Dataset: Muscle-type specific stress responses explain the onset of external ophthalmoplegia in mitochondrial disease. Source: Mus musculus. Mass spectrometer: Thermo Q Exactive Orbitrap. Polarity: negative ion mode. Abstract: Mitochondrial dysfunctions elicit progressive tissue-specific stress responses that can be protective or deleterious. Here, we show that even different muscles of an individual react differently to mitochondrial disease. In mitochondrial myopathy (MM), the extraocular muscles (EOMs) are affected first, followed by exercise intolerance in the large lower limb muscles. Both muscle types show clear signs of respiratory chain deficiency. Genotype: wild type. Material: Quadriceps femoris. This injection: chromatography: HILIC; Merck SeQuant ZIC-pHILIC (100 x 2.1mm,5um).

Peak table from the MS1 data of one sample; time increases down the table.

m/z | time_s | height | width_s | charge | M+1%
61.012 | 1140 | 4.8e5 | 8 | - | -
103.041 | 1143 | 3.3e5 | 34 | - | -
59.014 | 1145 | 2.7e6 | 10 | - | -
143.108 | 1149 | 2.8e5 | 18 | - | -
62.013 | 1150 | 3.6e5 | 8 | - | -
80.965 | 1159 | 3.3e5 | 28 | - | -
85.030 | 1162 | 3.0e5 | 8 | - | -
115.040 | 1165 | 3.8e5 | 11 | - | -
59.014 | 1167 | 3.0e6 | 19 | - | -
91.040 | 1167 | 9.1e5 | 108 | - | -
59.025 | 1167 | 4.2e5 | 70 | - | -
61.999 | 1167 | 3.3e5 | 10 | - | -
101.061 | 1169 | 2.6e5 | 37 | - | -
157.123 | 1170 | 5.3e5 | 23 | - | -
59.985 | 1170 | 3.9e5 | 24 | - | -
59.997 | 1170 | 3.7e5 | 89 | - | -
94.993 | 1171 | 1.3e6 | 63 | - | -
60.980 | 1177 | 8.4e6 | 6 | - | -
143.108 | 1179 | 2.9e5 | 7 | - | -
75.009 | 1183 | 4.9e5 | 140 | - | -
115.040 | 1183 | 2.0e5 | 16 | - | -
80.965 | 1185 | 2.7e5 | 10 | - | -
60.995 | 1187 | 6.4e6 | 7 | - | -
103.041 | 1191 | 3.4e5 | 42 | - | -
60.981 | 1192 | 7.7e6 | 4 | - | -
59.014 | 1193 | 3.0e6 | 14 | - | -
103.015 | 1193 | 3.7e5 | 13 | - | -
101.025 | 1193 | 3.5e5 | 65 | - | -
85.030 | 1193 | 3.0e5 | 10 | - | -
61.005 | 1194 | 1.8e6 | 8 | - | -
96.970 | 1197 | 1.7e6 | 67 | - | -
60.980 | 1198 | 6.1e6 | 4 | - | -
61.999 | 1198 | 3.6e5 | 5 | - | -
61.005 | 1199 | 4.3e6 | 8 | - | -
237.124 | 1203 | 3.1e5 | 11 | - | -
59.014 | 1205 | 3.1e6 | 33 | - | -
62.013 | 1206 | 4.2e5 | 10 | - | -
80.965 | 1209 | 2.7e5 | 11 | - | -
115.040 | 1213 | 2.7e5 | 17 | - | -
60.981 | 1214 | 3.3e6 | 6 | - | -
74.994 | 1214 | 6.5e5 | 104 | - | -
120.973 | 1217 | 3.5e5 | 83 | - | -
143.108 | 1219 | 2.4e5 | 24 | - | -
103.015 | 1220 | 3.2e5 | 44 | - | -
85.030 | 1220 | 2.5e5 | 14 | - | -
114.056 | 1223 | 2.0e5 | 10 | - | -
60.989 | 1224 | 1.9e6 | 6 | - | -
60.998 | 1224 | 1.7e6 | 5 | - | -
90.972 | 1224 | 3.2e5 | 29 | - | -
60.988 | 1225 | 2.0e6 | 26 | - | -
60.997 | 1225 | 1.9e6 | 5 | - | -
74.025 | 1225 | 2.6e5 | 14 | - | -
60.981 | 1226 | 7.4e6 | 6 | - | -
101.025 | 1229 | 3.4e5 | 8 | - | -
89.048 | 1231 | 2.4e5 | 14 | - | -
237.124 | 1232 | 3.3e5 | 13 | - | -
61.006 | 1234 | 4.2e6 | 7 | - | -
89.027 | 1235 | 8.8e5 | 10 | - | -
60.021 | 1236 | 4.1e5 | 308 | - | -
61.005 | 1240 | 7.1e6 | 5 | - | -
60.990 | 1241 | 3.6e6 | 5 | - | -
165.041 | 1244 | 5.2e5 | 16 | - | -
59.025 | 1244 | 4.3e5 | 96 | - | -
85.030 | 1244 | 3.3e5 | 16 | - | -
59.014 | 1247 | 3.5e6 | 37 | - | -
135.971 | 1250 | 3.5e5 | 5 | - | -
61.012 | 1254 | 6.6e5 | 20 | - | -
61.018 | 1254 | 5.6e5 | 69 | - | -
239.059 | 1258 | 3.6e5 | 29 | - | -
94.981 | 1259 | 1.3e6 | 63 | - | -
144.976 | 1259 | 3.0e5 | 10 | - | -
165.041 | 1262 | 4.8e5 | 23 | - | -
101.025 | 1262 | 2.5e5 | 10 | - | -
59.997 | 1264 | 3.8e5 | 10 | - | -
60.981 | 1265 | 7.7e6 | 5 | - | -
112.052 | 1270 | 1.5e6 | 277 | - | -
103.015 | 1270 | 2.6e5 | 29 | - | -
91.022 | 1274 | 5.9e5 | 59 | - | -
239.060 | 1276 | 3.9e5 | 22 | - | -
137.941 | 1277 | 4.0e5 | 36 | - | -
60.008 | 1278 | 1.2e6 | 11 | - | -
98.950 | 1279 | 8.9e5 | 36 | - | -
96.970 | 1279 | 6.3e5 | 34 | - | -
60.980 | 1282 | 8.2e6 | 4 | - | -
60.980 | 1283 | 8.3e6 | 7 | - | -
75.009 | 1283 | 3.1e5 | 10 | - | -
256.236 | 1283 | 2.7e5 | 6 | - | -
59.014 | 1285 | 3.4e6 | 23 | - | -
60.988 | 1285 | 2.4e6 | 8 | - | -
114.056 | 1288 | 2.3e5 | 10 | - | -
60.991 | 1289 | 7.9e6 | 5 | - | -
100.946 | 1289 | 4.0e5 | 18 | - | -
143.108 | 1291 | 4.3e5 | 22 | - | -
60.010 | 1295 | 2.3e6 | 6 | - | -
59.997 | 1295 | 4.7e5 | 10 | - | -
75.009 | 1295 | 3.3e5 | 7 | - | -
135.945 | 1299 | 8.9e5 | 69 | - | -
101.061 | 1300 | 5.4e5 | 48 | - | -
87.045 | 1301 | 2.8e5 | 10 | - | -
94.981 | 1307 | 1.4e6 | 76 | - | -
283.264 | 1307 | 4.9e5 | 53 | - | -
60.981 | 1312 | 6.2e6 | 10 | - | -
59.997 | 1312 | 4.7e5 | 7 | - | -
85.030 | 1313 | 4.5e5 | 30 | - | -
165.041 | 1314 | 2.9e5 | 11 | - | -
59.014 | 1315 | 3.3e6 | 57 | - | -
121.041 | 1325 | 4.3e5 | 18 | - | -
60.021 | 1326 | 6.2e5 | 31 | - | -
91.040 | 1328 | 4.6e5 | 102 | - | -
60.999 | 1332 | 1.1e6 | 11 | - | -
60.022 | 1335 | 5.0e5 | 28 | - | -
135.971 | 1335 | 3.5e5 | 12 | - | -
60.988 | 1336 | 1.7e6 | 21 | - | -
75.009 | 1336 | 2.5e5 | 8 | - | -
100.986 | 1338 | 1.7e6 | 97 | - | -
283.264 | 1338 | 5.2e5 | 16 | - | -
61.006 | 1342 | 5.3e6 | 5 | - | -
56.996 | 1342 | 7.2e5 | 99 | - | -
116.072 | 1349 | 3.0e5 | 17 | - | -
75.009 | 1352 | 2.5e5 | 7 | - | -
61.999 | 1353 | 4.8e5 | 7 | - | -
60.022 | 1353 | 4.5e5 | 36 | - | -
60.010 | 1355 | 8.1e5 | 7 | - | -
59.014 | 1364 | 3.3e6 | 21 | - | -
213.078 | 1372 | 3.2e5 | 12 | - | -
59.025 | 1375 | 3.4e5 | 10 | - | -
75.009 | 1375 | 2.7e5 | 8 | - | -
116.072 | 1375 | 2.4e5 | 7 | - | -
59.014 | 1380 | 3.2e6 | 56 | - | -
121.041 | 1380 | 3.1e5 | 21 | - | -
91.668 | 1381 | 2.8e5 | 13 | - | -
96.970 | 1383 | 3.1e5 | 29 | - | -
59.997 | 1384 | 3.2e5 | 7 | - | -
135.971 | 1394 | 4.8e5 | 5 | - | -
228.932 | 1397 | 3.4e5 | 12 | - | -
61.006 | 1399 | 3.3e6 | 5 | - | -
61.000 | 1399 | 9.6e5 | 13 | - | -
184.968 | 1399 | 2.9e5 | 19 | - | -
56.996 | 1401 | 1.1e6 | 48 | - | -
60.981 | 1403 | 5.5e6 | 5 | - | -
121.041 | 1405 | 3.2e5 | 18 | - | -
61.005 | 1409 | 6.6e6 | 5 | - | -
115.040 | 1410 | 2.6e5 | 8 | - | -
61.012 | 1411 | 8.1e5 | 15 | - | -
135.945 | 1412 | 3.1e5 | 18 | - | -
100.986 | 1413 | 2.9e6 | 63 | - | -
60.022 | 1415 | 3.6e5 | 7 | - | -
256.236 | 1416 | 3.6e5 | 10 | - | -
60.988 | 1417 | 1.7e6 | 11 | - | -
100.986 | 1418 | 3.2e6 | 14 | - | -
60.998 | 1418 | 1.8e6 | 7 | - | -
59.997 | 1421 | 4.9e5 | 19 | - | -
96.970 | 1421 | 2.8e5 | 18 | - | -
143.108 | 1423 | 3.7e5 | 19 | - | -
87.009 | 1427 | 4.7e5 | 85 | - | -
169.098 | 1428 | 3.0e5 | 11 | - | -
61.998 | 1430 | 1.6e6 | 11 | - | -
135.971 | 1430 | 2.8e5 | 6 | - | -
